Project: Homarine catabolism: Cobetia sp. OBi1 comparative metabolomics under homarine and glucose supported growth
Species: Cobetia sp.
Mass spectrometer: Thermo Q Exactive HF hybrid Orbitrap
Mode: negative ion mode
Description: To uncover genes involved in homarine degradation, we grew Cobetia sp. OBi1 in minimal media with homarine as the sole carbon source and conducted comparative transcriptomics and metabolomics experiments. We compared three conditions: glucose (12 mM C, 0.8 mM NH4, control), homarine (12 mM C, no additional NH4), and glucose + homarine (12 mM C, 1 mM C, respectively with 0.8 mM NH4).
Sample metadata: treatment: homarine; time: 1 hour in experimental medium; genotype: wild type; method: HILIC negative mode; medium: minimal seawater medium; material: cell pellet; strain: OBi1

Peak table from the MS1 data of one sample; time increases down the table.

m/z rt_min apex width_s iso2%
99.925 0.09 1.7e5 5 -
62.984 0.09 1.5e5 4 -
115.920 0.09 7.0e4 4 -
120.056 0.10 3.1e5 3 -
95.024 0.10 3.1e5 6 -
87.019 0.10 2.9e5 17 -
100.003 0.10 2.9e5 7 -
107.024 0.10 2.8e5 3 -
99.019 0.10 2.8e5 5 -
131.035 0.10 2.7e5 5 -
88.987 0.10 2.7e5 4 -
163.062 0.10 2.7e5 3 -
105.045 0.10 2.7e5 3 -
82.960 0.10 2.7e5 22 -
110.035 0.10 2.6e5 3 -
123.055 0.10 2.6e5 3 -
137.035 0.10 2.5e5 4 -
125.035 0.10 2.3e5 4 -
114.018 0.10 2.3e5 18 -
171.067 0.10 2.1e5 5 -
118.040 0.10 2.1e5 3 -
124.050 0.10 2.0e5 3 -
98.966 0.10 2.0e5 4 -
121.051 0.10 2.0e5 3 -
150.066 0.10 2.0e5 3 -
133.051 0.10 1.9e5 3 -
69.008 0.10 1.6e5 4 -
84.019 0.10 1.6e5 4 -
74.024 0.10 1.5e5 4 -
111.019 0.10 1.5e5 5 -
65.997 0.10 1.4e5 4 -
94.029 0.10 1.1e5 9 -
123.019 0.10 9.6e4 4 -
127.050 0.10 9.4e4 7 -
103.002 0.10 9.2e4 6 -
115.014 0.10 8.7e4 11 -
112.039 0.10 7.9e4 4 -
138.030 0.10 7.7e4 4 -
110.024 0.10 7.4e4 3 -
84.044 0.10 7.4e4 4 -
127.014 0.10 4.5e4 6 -
93.000 0.12 5.3e4 7 -
121.028 0.14 2.4e5 14 -
118.941 0.14 2.4e5 4 -
98.955 0.14 2.0e5 5 -
165.018 0.14 9.9e4 8 -
137.023 0.14 9.6e4 5 -
144.974 0.14 8.8e4 24 -
116.034 0.14 8.2e4 13 -
129.018 0.14 5.2e4 24 -
92.049 0.15 2.6e5 29 -
283.638 0.15 2.2e5 17 -
212.876 0.15 1.8e5 9 -
211.278 0.15 1.7e5 8 -
112.014 0.15 1.6e5 29 -
283.628 0.15 1.5e5 16 -
258.080 0.15 1.2e5 10 -
135.035 0.15 9.9e4 12 -
227.193 0.15 8.4e4 7 -
215.068 0.15 8.3e4 13 -
157.007 0.15 7.2e4 7 -
61.004 0.15 5.8e4 13 -
165.040 0.15 5.5e4 26 -
148.112 0.17 2.4e5 13 -
100.039 0.17 1.8e5 9 -
93.019 0.17 1.1e5 13 -
146.096 0.17 1.1e5 7 -
130.930 0.17 8.5e4 47 -
91.980 0.17 7.1e4 14 -
212.132 0.19 1.8e5 14 -
128.009 0.19 1.3e5 39 -
61.027 0.19 1.1e5 23 -
61.036 0.19 8.7e4 8 -
146.024 0.19 8.6e4 16 -
215.083 0.22 6.4e4 12 -
68.024 0.22 5.6e4 19 -
250.145 0.23 1.7e5 23 -
227.057 0.23 4.5e4 20 -
93.017 0.23 3.7e4 17 -
201.981 0.25 1.1e5 24 -
110.024 0.25 5.9e4 29 -
292.192 0.25 5.2e4 17 -
84.008 0.27 2.7e5 216 -
112.003 0.27 6.7e4 13 -
114.001 0.29 4.4e4 9 -
129.029 0.29 3.9e4 71 -
125.023 0.30 4.7e4 5 -
212.237 0.30 4.2e4 8 -
152.034 0.30 3.8e4 39 -
141.055 0.30 3.6e4 13 -
105.045 0.32 3.1e5 8 -
145.051 0.32 3.1e5 8 -
133.051 0.32 3.1e5 8 -
121.051 0.32 2.5e5 9 -
157.051 0.32 2.5e5 5 -
131.035 0.32 2.1e5 8 -
118.040 0.32 2.1e5 8 -
148.051 0.32 2.1e5 8 -
171.067 0.32 1.8e5 9 -
90.009 0.32 1.8e5 6 -
